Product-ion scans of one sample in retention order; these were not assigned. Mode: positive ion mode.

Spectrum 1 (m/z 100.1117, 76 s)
[
53.043 / 53
55.057 / 1000
58.071 / 46
83.088 / 894
100.114 / 887
]

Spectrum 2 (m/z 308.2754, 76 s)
[
89.062 / 177
133.098 / 53
151.094 / 247
151.104 / 88
221.124 / 45
291.253 / 1000
308.278 / 252
]

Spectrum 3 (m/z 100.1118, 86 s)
[
55.057 / 1000
58.069 / 54
83.087 / 818
100.113 / 887
]

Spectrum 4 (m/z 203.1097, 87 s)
[
61.930 / 98
79.058 / 74
82.999 / 1000
101.008 / 652
101.949 / 474
102.092 / 126
128.953 / 141
142.975 / 50
143.025 / 198
143.050 / 792
]

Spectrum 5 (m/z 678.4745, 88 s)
[
559.160 / 42
617.177 / 171
618.180 / 1000
678.476 / 210
]

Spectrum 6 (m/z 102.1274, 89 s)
[
60.048 / 1000
60.084 / 147
102.129 / 666
]

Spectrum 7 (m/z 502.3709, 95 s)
[
121.062 / 49
133.082 / 52
177.111 / 84
291.231 / 64
359.205 / 286
382.233 / 42
427.358 / 78
443.276 / 68
485.347 / 686
502.370 / 1000
]

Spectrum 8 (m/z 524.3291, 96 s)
[
98.976 / 21
182.995 / 91
184.073 / 154
321.208 / 277
363.207 / 19
405.234 / 50
421.264 / 32
465.248 / 344
524.326 / 1000
]

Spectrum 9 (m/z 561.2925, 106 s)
[
59.064 / 80
59.070 / 35
397.159 / 191
397.192 / 36
440.930 / 33
441.144 / 103
501.184 / 143
519.203 / 28
544.393 / 29
561.298 / 1000
]

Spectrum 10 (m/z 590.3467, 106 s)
[
88.113 / 220
229.002 / 39
435.172 / 76
491.232 / 51
493.404 / 47
510.423 / 76
510.441 / 92
530.132 / 181
532.342 / 136
590.347 / 1000
]

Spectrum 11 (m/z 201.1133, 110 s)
[
59.937 / 181
98.975 / 1000
99.980 / 431
100.958 / 379
118.946 / 176
141.003 / 171
141.042 / 362
159.969 / 794
160.041 / 182
183.111 / 194
]

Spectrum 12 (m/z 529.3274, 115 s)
[
104.108 / 100
162.946 / 24
327.289 / 41
433.211 / 34
445.207 / 29
492.269 / 24
492.341 / 156
499.794 / 55
527.640 / 16
529.328 / 1000
]

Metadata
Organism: Homo sapiens
Material: plasma
Title: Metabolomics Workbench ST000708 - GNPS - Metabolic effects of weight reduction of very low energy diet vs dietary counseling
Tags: Metabolomics Workbench, ST000708, MS analysis
